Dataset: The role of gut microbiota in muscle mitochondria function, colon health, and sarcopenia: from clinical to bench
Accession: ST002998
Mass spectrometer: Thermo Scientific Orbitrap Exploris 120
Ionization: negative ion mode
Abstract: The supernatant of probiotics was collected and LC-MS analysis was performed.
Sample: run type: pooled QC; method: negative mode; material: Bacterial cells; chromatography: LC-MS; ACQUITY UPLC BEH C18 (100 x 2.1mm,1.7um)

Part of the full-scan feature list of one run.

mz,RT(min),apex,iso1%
607.2,4.06,6.8e5,-
242.1,4.06,6.5e5,-
359.2,4.06,4.4e5,-
171.0,4.06,4.1e5,-
428.2,4.06,3.2e5,-
754.3,4.06,3.1e5,-
186.0,4.06,3.0e5,-
300.1,4.06,3.0e5,-
1149.6,4.06,2.7e5,88
904.4,4.06,1.7e5,56
369.0,4.06,1.5e5,-
825.4,4.06,1.3e5,61
452.3,4.06,8.6e4,-
595.8,4.06,7.8e4,-
340.1,4.06,7.5e4,-
266.1,4.07,7.7e5,-
470.2,4.07,5.4e5,-
225.1,4.07,4.6e5,-
360.1,4.07,4.4e5,-
284.1,4.07,4.3e5,-
358.1,4.07,3.3e5,-
685.3,4.07,3.3e5,37
444.2,4.07,3.0e5,-
475.2,4.07,3.0e5,-
286.1,4.07,2.7e5,-
565.2,4.07,2.3e5,-
411.1,4.07,2.1e5,-
835.4,4.07,2.1e5,-
556.2,4.07,2.0e5,-
509.2,4.07,1.6e5,-
434.2,4.07,1.4e5,-
565.7,4.07,1.4e5,-
781.4,4.07,1.3e5,-
670.8,4.07,1.1e5,-
525.2,4.07,1.1e5,-
1147.5,4.07,1.0e5,-
495.2,4.07,9.0e4,-
478.2,4.07,8.2e4,-
223.0,4.08,1.9e6,-
461.2,4.08,1.4e6,-
445.2,4.08,8.3e5,-
347.1,4.08,7.3e5,-
188.0,4.08,5.9e5,-
698.3,4.08,5.0e5,32
379.1,4.08,4.6e5,-
643.2,4.08,3.8e5,-
490.2,4.08,3.8e5,-
438.1,4.08,2.7e5,-
365.2,4.08,2.5e5,-
731.3,4.08,2.4e5,29
330.1,4.08,2.4e5,-
414.1,4.08,2.4e5,-
449.2,4.08,2.3e5,-
184.1,4.08,2.2e5,-
470.7,4.08,2.2e5,-
145.1,4.08,1.8e5,-
289.1,4.08,1.8e5,-
481.2,4.08,1.7e5,-
144.0,4.08,1.4e5,-
633.3,4.08,1.4e5,-
411.2,4.08,1.3e5,-
738.3,4.08,1.3e5,40
413.1,4.08,1.1e5,-
547.3,4.08,9.3e4,-
511.2,4.08,9.1e4,-
669.3,4.08,8.4e4,-
246.1,4.09,1.3e6,-
429.2,4.09,1.2e6,-
294.1,4.09,7.6e5,-
439.1,4.09,7.1e5,-
332.1,4.09,6.7e5,-
609.3,4.09,5.6e5,-
375.1,4.09,4.3e5,-
609.8,4.09,3.7e5,-
676.3,4.09,3.5e5,36
711.4,4.09,3.1e5,-
336.1,4.09,3.0e5,-
392.1,4.09,2.6e5,-
538.2,4.09,1.9e5,-
526.3,4.09,1.3e5,-
920.4,4.09,7.3e4,-
630.3,4.10,1.9e6,10
514.1,4.10,1.7e6,9
290.1,4.10,1.5e6,-
573.2,4.10,9.6e5,-
651.3,4.10,7.4e5,37
314.6,4.10,7.3e5,-
255.2,4.10,5.2e5,-
515.1,4.10,3.3e5,-
283.3,4.10,3.1e5,-
256.1,4.10,3.1e5,-
420.7,4.10,3.0e5,-
120.0,4.10,2.7e5,-
321.0,4.10,2.4e5,-
728.3,4.10,2.3e5,-
252.9,4.10,1.9e5,-
796.3,4.10,1.8e5,-
749.3,4.10,1.4e5,43
527.1,4.10,1.4e5,-
601.8,4.10,1.4e5,-
